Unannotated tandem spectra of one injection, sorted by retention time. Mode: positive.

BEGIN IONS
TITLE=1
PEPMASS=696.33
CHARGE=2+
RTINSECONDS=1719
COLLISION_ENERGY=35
678.43 100
677.21 17
664.61 18
663.41 32
659.00 25
641.22 23
596.56 67
585.66 38
574.33 47
539.35 23
516.79 63
516.00 64
506.50 19
504.47 27
464.18 57
426.57 31
425.45 87
424.61 17
395.16 38
370.12 31
310.54 58
262.42 58
END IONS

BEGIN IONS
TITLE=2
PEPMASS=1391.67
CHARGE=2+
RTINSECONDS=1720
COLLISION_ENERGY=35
1848.01 32
1324.98 100
936.84 37
609.41 49
511.54 13
END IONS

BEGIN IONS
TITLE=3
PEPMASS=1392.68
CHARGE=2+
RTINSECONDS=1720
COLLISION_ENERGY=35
1536.59 12
1404.08 10
1325.05 100
1324.13 66
1317.72 98
1315.21 57
1308.20 13
1302.17 21
1252.42 13
1245.86 15
1237.76 26
1236.54 21
1235.51 14
1228.00 35
1112.69 15
962.82 11
918.88 15
797.27 15
615.56 36
602.75 19
571.40 14
421.72 10
END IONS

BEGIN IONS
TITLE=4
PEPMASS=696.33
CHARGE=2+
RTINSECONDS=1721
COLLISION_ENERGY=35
644.12 18
641.26 23
634.51 19
633.25 17
599.75 14
583.27 41
579.51 25
546.17 36
541.45 44
534.65 15
523.62 13
516.58 96
505.83 22
501.63 15
449.55 41
425.59 20
376.63 35
349.26 14
309.22 12
269.09 18
263.30 13
262.45 100
END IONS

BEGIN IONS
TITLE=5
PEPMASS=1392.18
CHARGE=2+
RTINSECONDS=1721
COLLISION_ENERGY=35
1998.96 12
1834.45 14
1324.92 100
1324.05 85
1318.18 21
1317.28 15
1316.39 22
1315.52 57
1308.23 17
1244.51 21
1177.11 13
1161.55 10
1094.97 17
1074.98 10
901.75 33
647.15 32
633.16 16
621.28 19
597.22 22
590.04 17
565.18 12
457.56 35
END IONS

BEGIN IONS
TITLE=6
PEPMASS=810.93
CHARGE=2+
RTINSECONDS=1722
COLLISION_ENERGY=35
1222.60 8
1221.63 14
1166.57 6
1165.59 19
1164.60 24
1066.49 6
1065.54 15
994.50 6
793.31 14
788.63 19
787.95 11
738.08 8
737.10 100
736.39 84
727.79 9
723.58 7
722.67 26
681.54 5
680.93 16
680.07 86
666.99 5
666.17 23
END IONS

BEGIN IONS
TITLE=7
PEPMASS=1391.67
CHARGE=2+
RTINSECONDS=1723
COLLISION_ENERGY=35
1979.42 62
1537.27 44
1324.88 77
1257.47 25
1245.16 100
1210.36 94
1094.73 50
946.20 22
729.28 11
END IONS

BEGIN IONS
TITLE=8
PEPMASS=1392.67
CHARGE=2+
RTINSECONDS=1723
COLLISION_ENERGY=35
1326.91 11
1324.66 100
1318.82 11
1317.87 18
1315.52 14
1303.05 45
1251.59 32
1244.89 9
1243.15 14
1240.79 10
1202.09 11
1189.21 10
1095.02 16
1094.36 24
924.10 11
901.42 9
633.04 23
615.38 25
608.74 14
457.21 9
439.39 25
421.48 11
END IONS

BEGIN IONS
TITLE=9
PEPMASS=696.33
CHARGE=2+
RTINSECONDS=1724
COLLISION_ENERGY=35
1334.70 17
942.46 61
765.56 100
681.49 36
679.40 33
678.07 22
677.42 28
660.56 16
655.96 51
602.66 16
599.65 63
598.51 21
596.97 44
583.57 21
568.35 18
534.80 36
516.68 32
458.44 46
425.46 17
262.53 46
254.20 19
213.23 21
END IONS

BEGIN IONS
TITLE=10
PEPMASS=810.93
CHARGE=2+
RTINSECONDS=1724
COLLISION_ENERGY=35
1222.65 6
1221.60 5
1166.60 5
1165.58 16
1164.63 15
1065.55 8
994.55 6
794.02 8
793.23 6
789.13 4
788.11 13
737.61 20
736.68 100
728.23 4
727.43 3
723.54 4
722.57 14
681.03 11
680.08 55
666.96 5
666.05 14
308.29 3
END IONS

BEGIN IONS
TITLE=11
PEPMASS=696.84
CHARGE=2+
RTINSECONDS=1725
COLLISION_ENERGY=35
756.54 27
679.55 13
678.34 15
652.49 78
651.44 32
640.09 36
607.62 13
597.37 61
578.74 14
566.52 28
539.13 16
517.81 17
516.98 16
516.36 100
436.23 18
424.27 13
362.06 16
317.35 23
311.13 15
305.07 13
262.31 68
250.26 19
END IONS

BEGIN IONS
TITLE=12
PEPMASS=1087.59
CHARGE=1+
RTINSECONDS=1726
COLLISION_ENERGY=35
1009.80 4
941.08 87
939.13 4
779.19 3
778.36 3
763.21 3
760.64 13
759.12 6
745.09 3
741.18 4
669.41 10
665.19 4
617.20 8
599.61 10
599.00 23
581.37 100
511.21 9
493.48 3
441.33 10
423.30 70
405.37 25
363.22 3
END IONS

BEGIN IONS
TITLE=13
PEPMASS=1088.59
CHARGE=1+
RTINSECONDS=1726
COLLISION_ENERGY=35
942.11 25
941.18 69
940.56 24
779.31 10
778.55 8
763.34 6
760.93 19
748.96 9
744.85 5
669.34 19
651.31 4
617.22 7
600.35 8
599.19 42
587.16 11
582.42 20
581.38 100
511.26 14
441.17 10
424.35 12
423.36 63
405.52 22
END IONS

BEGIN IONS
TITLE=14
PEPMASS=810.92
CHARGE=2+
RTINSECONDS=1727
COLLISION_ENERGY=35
1222.64 9
1221.66 15
1166.62 4
1165.58 18
1164.59 33
1066.53 8
1065.52 13
994.46 6
793.69 10
792.87 6
788.56 17
787.88 11
738.12 8
737.14 80
736.46 100
727.57 4
723.50 9
722.59 30
681.08 21
680.08 96
667.04 10
666.11 24
END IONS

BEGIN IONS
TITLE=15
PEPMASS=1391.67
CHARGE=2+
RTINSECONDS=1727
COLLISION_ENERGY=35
1622.15 60
1566.25 87
1258.16 25
632.96 100
END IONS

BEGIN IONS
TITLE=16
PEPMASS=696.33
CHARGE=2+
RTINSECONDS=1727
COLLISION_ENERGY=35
1208.60 8
1121.04 30
950.27 12
917.38 17
815.01 100
793.38 21
756.13 19
681.33 12
677.11 14
639.63 12
598.53 12
596.42 8
584.91 16
583.34 10
516.54 59
504.10 9
499.75 19
474.32 10
423.09 16
310.25 14
265.49 9
262.43 32
END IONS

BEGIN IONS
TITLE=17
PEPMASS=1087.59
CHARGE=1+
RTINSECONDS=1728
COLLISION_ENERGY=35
941.10 78
940.47 12
939.10 9
778.79 7
761.04 7
760.25 5
741.13 4
669.29 12
617.50 5
616.83 5
599.18 48
587.02 7
582.57 4
581.35 100
511.40 18
441.40 7
440.66 5
423.42 85
421.31 4
417.49 5
405.42 21
365.35 4
END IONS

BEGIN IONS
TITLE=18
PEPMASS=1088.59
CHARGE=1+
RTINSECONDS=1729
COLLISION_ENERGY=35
1013.12 4
942.15 22
941.14 91
940.48 14
778.77 16
762.92 9
760.98 13
745.05 5
687.27 4
669.39 12
617.14 11
600.14 6
599.19 38
587.24 8
582.38 20
581.36 100
511.31 11
441.26 14
424.49 14
423.34 69
405.45 21
365.40 5
END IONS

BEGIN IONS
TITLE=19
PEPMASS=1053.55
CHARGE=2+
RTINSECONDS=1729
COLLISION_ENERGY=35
980.67 11
953.33 12
902.99 26
811.31 100
810.60 82
775.11 77
774.01 13
756.80 26
745.42 11
739.03 51
691.50 13
631.16 92
613.34 11
599.25 45
595.26 99
580.93 94
563.47 39
455.39 46
437.46 86
436.26 18
419.35 45
339.51 16
END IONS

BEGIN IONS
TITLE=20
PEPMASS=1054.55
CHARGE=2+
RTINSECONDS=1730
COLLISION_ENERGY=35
920.93 19
907.27 30
906.60 36
811.62 32
810.77 64
775.14 100
774.48 37
758.04 20
757.08 65
745.02 33
740.27 43
739.22 70
631.21 25
599.05 61
596.27 22
595.45 27
581.23 84
563.52 17
455.32 73
438.15 19
437.13 47
419.28 47
END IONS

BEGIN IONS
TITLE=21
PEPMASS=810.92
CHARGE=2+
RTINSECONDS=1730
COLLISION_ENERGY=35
1223.65 3
1222.64 6
1221.58 8
1166.63 5
1165.68 11
1164.64 24
1066.54 5
1065.58 8
994.46 4
794.21 3
793.23 7
788.96 4
788.20 19
737.55 22
736.64 100
728.02 7
723.60 3
722.63 17
681.08 15
680.11 62
666.06 20
308.39 3
END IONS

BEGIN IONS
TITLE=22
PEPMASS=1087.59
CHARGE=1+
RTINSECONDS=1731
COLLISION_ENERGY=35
1013.17 6
941.19 76
940.13 19
939.13 25
938.05 9
760.90 8
759.01 5
741.10 7
669.29 9
615.09 8
602.15 6
600.12 7
599.33 26
587.19 6
581.31 100
533.36 6
511.20 16
441.08 6
423.41 65
422.78 5
405.52 25
365.30 6
END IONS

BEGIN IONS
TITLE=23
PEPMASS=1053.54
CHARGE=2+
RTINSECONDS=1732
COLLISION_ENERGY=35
1357.32 13
967.12 20
932.78 10
906.86 10
889.02 14
876.79 12
810.65 100
774.79 36
757.18 21
744.97 21
739.31 22
736.46 11
709.15 13
631.29 12
613.53 17
599.20 21
595.33 35
581.44 17
455.69 11
455.01 21
437.44 32
419.46 18
END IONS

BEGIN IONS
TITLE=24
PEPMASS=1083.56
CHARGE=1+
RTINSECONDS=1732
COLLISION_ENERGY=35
981.77 5
937.07 100
775.04 6
757.36 6
756.60 20
745.07 6
739.33 12
738.64 6
613.30 40
599.11 15
595.30 6
581.06 30
563.07 5
473.32 12
455.39 44
454.75 3
437.42 16
436.78 2
419.44 6
397.37 4
391.13 5
327.31 3
END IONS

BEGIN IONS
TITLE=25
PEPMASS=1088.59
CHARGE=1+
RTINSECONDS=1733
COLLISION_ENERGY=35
942.21 29
941.12 100
940.41 14
779.20 11
763.20 10
761.24 19
760.42 12
749.03 13
669.36 15
617.23 7
616.38 7
600.23 20
599.12 51
587.05 7
582.33 25
581.29 94
511.35 15
441.28 13
424.43 18
423.34 73
405.33 19
365.48 7
END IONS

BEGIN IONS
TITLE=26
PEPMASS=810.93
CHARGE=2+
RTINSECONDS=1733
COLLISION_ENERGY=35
1222.62 7
1221.58 10
1166.66 5
1165.61 15
1164.64 22
1066.56 7
1065.57 8
994.55 6
794.23 3
793.17 10
789.20 4
788.16 19
737.52 27
736.63 100
728.67 3
727.63 7
722.69 16
681.06 13
680.09 66
667.01 4
666.10 17
308.27 4
END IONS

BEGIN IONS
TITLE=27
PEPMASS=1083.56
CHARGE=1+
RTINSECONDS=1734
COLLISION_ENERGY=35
937.18 100
936.48 5
810.74 4
774.62 7
757.30 5
756.69 12
755.16 3
745.01 8
739.21 15
649.20 4
631.25 3
613.35 59
599.00 15
595.49 16
581.13 39
577.17 3
563.06 4
473.40 13
455.30 67
437.36 23
419.36 9
401.54 3
END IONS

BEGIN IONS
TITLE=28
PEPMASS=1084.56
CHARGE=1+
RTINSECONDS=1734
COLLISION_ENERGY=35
938.11 19
937.06 100
936.37 6
774.88 9
758.09 4
756.92 25
744.94 6
739.85 3
738.92 19
649.35 4
614.31 4
613.28 35
599.89 4
599.05 11
595.41 10
582.16 4
581.07 30
473.29 14
456.47 5
455.34 32
438.54 4
437.34 18
END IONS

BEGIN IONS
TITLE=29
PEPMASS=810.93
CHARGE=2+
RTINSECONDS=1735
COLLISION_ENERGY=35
1222.68 13
1221.64 14
1165.57 19
1164.55 37
1066.50 6
1065.54 14
994.49 7
793.71 12
792.86 5
788.79 11
787.99 19
738.19 7
737.13 82
736.48 100
728.45 7
727.68 5
723.35 4
722.57 26
680.90 18
680.06 79
667.12 5
666.07 21
END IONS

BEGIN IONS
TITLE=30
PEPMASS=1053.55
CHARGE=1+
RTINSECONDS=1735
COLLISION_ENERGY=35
1010.06 6
1008.55 6
905.57 3
811.55 31
810.74 100
757.06 8
739.32 13
612.44 12
601.07 3
599.20 15
591.56 7
581.38 23
575.26 7
569.26 11
547.55 5
539.23 31
507.34 4
455.22 5
437.51 15
419.63 7
416.76 16
331.30 6
END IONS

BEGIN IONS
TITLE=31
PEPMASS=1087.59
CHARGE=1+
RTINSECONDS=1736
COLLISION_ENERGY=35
941.05 60
940.11 86
939.29 94
938.67 31
937.45 22
919.83 15
758.21 22
746.74 16
741.23 25
669.51 18
665.26 17
651.10 15
616.86 37
615.33 22
614.28 20
599.18 46
596.41 15
583.14 23
581.46 100
571.29 33
423.48 39
422.75 15
END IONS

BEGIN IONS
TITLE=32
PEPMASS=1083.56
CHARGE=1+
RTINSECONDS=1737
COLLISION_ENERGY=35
1010.85 4
938.16 4
937.20 100
936.44 7
920.63 4
774.95 14
760.38 3
756.92 11
745.20 4
739.04 21
649.40 5
631.05 7
613.34 57
599.37 20
595.45 8
581.13 55
563.12 5
551.21 3
473.41 22
455.38 51
437.35 29
419.80 5
END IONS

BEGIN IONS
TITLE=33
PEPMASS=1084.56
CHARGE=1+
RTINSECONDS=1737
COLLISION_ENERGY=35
938.13 26
936.98 100
921.15 7
775.72 4
774.90 8
757.88 10
756.89 32
745.01 16
739.84 8
738.95 18
649.30 4
614.21 4
613.35 34
599.04 15
595.24 6
582.14 8
581.01 30
563.16 4
473.27 15
456.39 4
455.29 41
437.47 20
END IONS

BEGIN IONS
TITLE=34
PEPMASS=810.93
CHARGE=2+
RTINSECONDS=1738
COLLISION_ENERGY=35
1222.64 8
1221.56 10
1166.72 4
1165.61 12
1164.57 19
1066.66 5
1065.59 10
995.62 3
994.55 5
794.11 4
793.17 7
788.52 9
787.90 9
737.58 18
736.64 100
727.97 5
723.64 4
722.54 17
681.07 12
680.11 52
666.98 3
666.06 19
END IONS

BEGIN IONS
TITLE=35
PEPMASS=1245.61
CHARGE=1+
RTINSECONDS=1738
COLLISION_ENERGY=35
1047.27 48
746.99 40
726.59 78
652.69 31
615.58 100
611.23 39
456.97 16
421.51 89
END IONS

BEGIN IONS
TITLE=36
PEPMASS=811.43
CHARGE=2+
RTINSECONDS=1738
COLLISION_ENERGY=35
1222.56 5
1221.63 7
1166.56 3
1165.68 8
1164.62 18
1066.60 6
1065.58 9
793.60 6
792.72 4
788.17 18
737.62 23
736.65 100
728.60 4
727.75 6
723.16 11
722.39 6
681.86 4
680.61 30
679.89 30
666.96 3
666.15 14
308.15 4
END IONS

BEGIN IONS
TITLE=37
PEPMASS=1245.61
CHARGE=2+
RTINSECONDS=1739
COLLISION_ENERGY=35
1389.35 23
1285.96 36
1213.77 19
1171.25 30
937.03 11
907.07 14
740.63 15
615.68 33
598.56 35
597.38 100
579.16 13
457.33 36
END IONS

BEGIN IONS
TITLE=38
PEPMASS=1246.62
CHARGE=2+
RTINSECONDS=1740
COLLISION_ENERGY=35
1228.26 40
1222.22 22
1218.35 23
1180.01 38
1178.82 100
1167.16 49
1113.39 29
1104.13 36
1069.18 23
937.98 27
936.75 37
783.03 48
765.35 22
751.40 25
742.75 22
711.38 23
632.92 42
632.17 24
615.45 75
607.15 44
597.41 50
421.19 45
END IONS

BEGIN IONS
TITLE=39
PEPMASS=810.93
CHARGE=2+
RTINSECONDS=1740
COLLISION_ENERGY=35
1222.59 6
1221.57 7
1166.62 4
1165.62 10
1164.58 19
1066.51 5
1065.55 10
994.57 3
793.92 5
793.17 7
789.00 5
788.09 15
737.55 19
736.66 100
728.66 4
727.73 9
723.66 3
722.74 12
681.08 15
680.09 54
666.99 5
666.09 14
END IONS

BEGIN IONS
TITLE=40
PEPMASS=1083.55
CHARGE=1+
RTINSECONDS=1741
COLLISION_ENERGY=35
1010.42 4
936.98 100
903.69 8
899.51 5
775.16 4
757.13 25
745.03 5
739.73 6
738.98 15
648.51 9
614.85 13
613.30 32
599.50 7
595.69 11
581.31 25
473.27 22
455.34 52
437.54 14
427.51 5
419.45 10
363.32 9
353.14 7
END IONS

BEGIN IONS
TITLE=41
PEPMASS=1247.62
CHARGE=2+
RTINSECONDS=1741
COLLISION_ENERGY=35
1894.93 33
1477.79 83
1179.32 40
1178.16 23
1112.13 20
1096.05 33
1095.42 21
1094.72 55
1090.48 43
1077.02 34
965.11 15
936.88 14
919.00 30
634.12 22
633.37 21
632.73 28
616.34 58
615.26 100
580.64 14
579.66 20
486.43 14
457.23 44
END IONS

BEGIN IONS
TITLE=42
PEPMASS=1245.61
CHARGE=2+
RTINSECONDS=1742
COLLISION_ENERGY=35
1226.05 13
1209.24 6
1177.50 13
1176.58 46
1170.41 100
1095.00 14
964.97 56
892.26 38
815.31 20
748.84 24
631.02 49
608.99 11
597.13 48
542.29 47
457.65 58
456.33 31
439.29 32
421.56 11
379.37 8
END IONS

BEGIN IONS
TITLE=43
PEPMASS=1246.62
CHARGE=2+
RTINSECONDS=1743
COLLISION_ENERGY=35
1895.07 14
1762.36 17
1653.62 14
1557.45 10
1179.08 100
1178.09 13
1149.48 17
1111.96 11
1095.17 23
1083.44 19
1066.68 12
962.88 12
936.40 11
901.29 11
861.44 23
782.96 23
764.97 10
633.18 29
615.28 75
597.29 9
594.66 21
457.04 16
END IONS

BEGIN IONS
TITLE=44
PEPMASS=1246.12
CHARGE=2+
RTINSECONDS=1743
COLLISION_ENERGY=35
1229.48 23
1179.02 97
1177.75 30
1112.66 14
1110.37 41
1095.05 19
1094.25 12
945.70 9
936.71 11
762.31 12
633.03 100
625.29 33
615.29 26
594.49 13
579.26 24
553.13 23
485.45 4
457.62 30
423.47 32
421.56 64
403.07 13
END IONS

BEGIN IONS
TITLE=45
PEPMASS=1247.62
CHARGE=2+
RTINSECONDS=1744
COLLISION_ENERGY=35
1178.84 100
1178.21 26
1171.05 34
1101.81 17
1096.61 33
1094.98 35
1077.42 34
1058.55 19
938.03 55
937.14 62
805.42 37
765.81 33
713.00 35
634.53 15
633.33 24
632.67 46
616.36 69
614.78 16
457.33 57
439.32 27
419.43 16
407.49 18
END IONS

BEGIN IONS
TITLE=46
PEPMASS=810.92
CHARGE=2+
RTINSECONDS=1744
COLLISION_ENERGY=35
1222.77 6
1221.75 9
1166.72 3
1165.65 15
1164.61 16
1066.61 5
1065.57 7
995.50 4
994.52 5
793.29 7
788.59 8
787.91 10
737.59 20
736.61 100
727.76 4
723.71 4
722.60 17
680.96 14
680.03 58
666.14 20
456.31 4
308.25 3
END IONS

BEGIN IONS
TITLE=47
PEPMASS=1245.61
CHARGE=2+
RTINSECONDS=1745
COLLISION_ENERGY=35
1211.01 12
1189.49 14
1181.71 23
1078.87 15
965.02 18
883.38 49
867.49 29
767.90 83
748.63 19
729.23 10
615.26 100
597.78 52
579.63 34
457.70 15
457.07 30
441.40 57
421.45 65
405.30 50
END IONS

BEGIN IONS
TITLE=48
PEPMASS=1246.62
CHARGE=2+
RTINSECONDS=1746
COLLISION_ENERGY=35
1474.49 55
1416.12 48
1190.16 18
1100.45 37
1095.94 40
1095.20 34
965.97 25
962.27 17
936.78 18
935.41 25
919.62 23
872.37 100
750.21 47
685.46 19
633.94 67
633.29 92
615.20 85
597.30 40
594.28 27
592.57 23
431.25 17
421.61 61
END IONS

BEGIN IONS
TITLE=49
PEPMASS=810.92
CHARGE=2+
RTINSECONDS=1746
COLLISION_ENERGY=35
1222.62 11
1221.63 14
1166.68 5
1165.64 18
1164.53 31
1066.57 7
1065.48 11
994.50 7
793.70 15
789.23 8
788.17 31
737.99 8
737.09 92
736.37 100
727.71 6
722.68 29
681.55 6
680.59 53
679.86 50
666.65 16
665.89 23
308.14 6
END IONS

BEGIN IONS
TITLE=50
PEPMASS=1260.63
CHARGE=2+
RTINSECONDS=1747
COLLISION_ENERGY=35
1881.79 14
1276.16 20
1274.26 16
1195.70 15
1194.94 18
1193.64 34
1184.81 19
1184.17 24
1172.48 39
1113.21 16
1101.51 14
1095.02 17
1094.03 8
937.74 14
813.30 100
650.90 10
634.24 9
633.05 21
615.44 10
597.50 34
457.32 18
439.80 14
END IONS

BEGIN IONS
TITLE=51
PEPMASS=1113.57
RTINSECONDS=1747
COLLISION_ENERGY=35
1093.61 15
1075.57 13
1054.87 22
1005.10 18
965.17 42
919.50 26
867.23 16
811.47 42
633.39 37
632.65 100
607.30 42
494.35 31
421.38 11
END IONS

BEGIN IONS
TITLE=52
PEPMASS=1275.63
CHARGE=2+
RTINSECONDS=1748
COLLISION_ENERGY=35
1738.02 7
1736.54 11
1557.95 8
1556.89 9
1193.81 100
1184.63 14
1124.80 9
937.04 18
918.96 16
813.41 21
747.27 9
729.23 10
632.97 12
615.26 98
597.29 45
579.66 23
553.44 12
457.41 18
439.44 78
437.28 13
421.42 32
381.27 7
END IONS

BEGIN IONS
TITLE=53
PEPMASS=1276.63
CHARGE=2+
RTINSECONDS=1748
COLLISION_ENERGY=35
1735.59 7
1194.13 100
1185.30 15
1175.25 7
1095.95 10
1094.91 18
945.07 15
936.86 21
813.19 62
651.15 7
634.28 7
632.89 22
615.23 82
597.38 35
579.39 10
457.19 37
440.53 10
439.29 58
422.33 7
421.41 45
403.33 10
381.42 7
END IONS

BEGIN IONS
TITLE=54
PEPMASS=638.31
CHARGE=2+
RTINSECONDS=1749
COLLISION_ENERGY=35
1124.97 5
945.21 6
816.05 19
675.67 13
621.57 10
608.54 8
607.49 100
603.24 13
583.79 15
578.24 8
541.68 6
527.40 22
525.46 7
507.72 13
496.47 5
494.39 4
448.09 5
427.57 10
417.39 12
395.34 21
279.37 4
235.37 6
END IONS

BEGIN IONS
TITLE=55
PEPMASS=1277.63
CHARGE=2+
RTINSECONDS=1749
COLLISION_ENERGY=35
1737.85 15
1195.11 76
1194.27 81
1185.53 44
1184.89 16
1095.69 14
945.31 16
936.86 50
814.30 33
813.17 66
634.16 21
633.03 42
616.33 37
615.28 100
598.30 15
597.26 38
579.41 26
457.20 36
440.33 24
439.34 47
422.40 16
421.46 35
END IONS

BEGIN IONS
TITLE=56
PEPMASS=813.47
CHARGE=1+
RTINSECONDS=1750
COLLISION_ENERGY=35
794.53 5
793.88 4
737.63 57
736.91 19
723.61 7
681.16 16
680.42 13
666.90 5
666.29 5
632.94 17
616.37 6
615.25 100
597.39 33
579.39 12
458.47 4
457.28 85
440.37 7
439.34 74
421.44 34
399.34 5
381.32 7
351.30 6
END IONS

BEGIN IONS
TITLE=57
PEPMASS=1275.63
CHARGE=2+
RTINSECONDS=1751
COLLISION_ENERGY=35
1604.85 9
1196.82 9
1193.87 100
1186.56 10
1184.81 8
1106.41 11
937.09 19
901.27 8
813.19 10
747.07 9
650.80 9
632.86 40
615.33 87
613.01 10
597.48 31
579.49 16
561.49 7
487.33 7
457.30 84
439.24 33
421.49 52
403.31 25
END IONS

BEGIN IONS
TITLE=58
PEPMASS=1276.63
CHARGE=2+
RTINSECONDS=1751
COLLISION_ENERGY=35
1736.61 11
1195.26 18
1194.19 100
1193.21 11
1185.46 12
1184.60 32
1095.36 19
1094.61 14
945.36 24
937.67 17
936.71 40
814.28 14
813.21 83
633.73 13
633.00 26
615.35 89
598.18 18
597.25 19
579.36 35
457.30 31
439.40 59
421.46 44
END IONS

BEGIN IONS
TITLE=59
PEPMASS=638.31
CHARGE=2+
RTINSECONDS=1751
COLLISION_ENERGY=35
1105.30 7
813.31 10
621.30 16
612.37 7
608.36 34
607.47 100
605.65 6
522.82 11
489.56 12
450.33 8
448.44 23
437.14 23
429.35 27
428.33 14
427.62 19
426.65 37
373.37 8
361.14 13
334.31 15
218.47 4
204.23 17
END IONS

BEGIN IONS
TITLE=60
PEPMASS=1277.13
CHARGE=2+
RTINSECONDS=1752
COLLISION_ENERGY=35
1194.75 67
1194.08 73
1193.25 33
1187.64 14
1185.80 18
1184.98 20
1184.22 19
1095.54 18
1094.54 12
945.23 19
937.95 14
936.78 30
814.15 22
813.06 82
633.02 42
616.40 24
615.39 100
597.39 41
457.35 33
439.30 43
422.52 14
421.35 42
END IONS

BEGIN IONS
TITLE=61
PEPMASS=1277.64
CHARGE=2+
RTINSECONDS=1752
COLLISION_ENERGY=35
1194.87 74
1194.02 59
1192.85 14
1186.11 12
1185.22 43
1095.52 19
1094.50 11
945.42 18
937.72 23
936.82 49
814.25 40
813.17 86
634.17 21
632.98 39
616.25 51
615.22 100
597.35 42
457.39 54
440.30 23
439.32 74
422.52 10
421.50 48
END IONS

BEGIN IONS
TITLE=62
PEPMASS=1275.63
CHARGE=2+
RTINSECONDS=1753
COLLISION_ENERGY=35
1574.88 10
1346.57 13
1194.05 35
1193.38 19
1184.79 8
1094.93 10
945.15 9
937.28 21
919.28 9
883.12 7
813.63 10
813.02 7
711.32 8
633.08 9
615.22 100
597.48 44
579.53 16
571.12 9
457.41 27
439.51 48
421.65 22
403.38 8
END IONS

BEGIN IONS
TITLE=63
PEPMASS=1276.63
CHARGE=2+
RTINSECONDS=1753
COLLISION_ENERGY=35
1604.83 7
1194.25 100
1193.53 34
1185.29 16
1184.63 14
1095.97 12
1095.21 10
1094.51 11
944.97 7
937.00 22
901.01 7
814.13 17
813.11 78
633.14 28
615.33 67
598.64 8
597.27 40
579.42 15
457.31 41
440.31 7
439.23 54
421.54 36
END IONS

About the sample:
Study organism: Glycine max
Mass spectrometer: LTQ-FT (Thermo Fisher Scientific)
Run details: tissue: green seed; organism: Glycine max; cultivar: Koitozairai
Dataset: Comparison of seed metabolites among soybean varieties
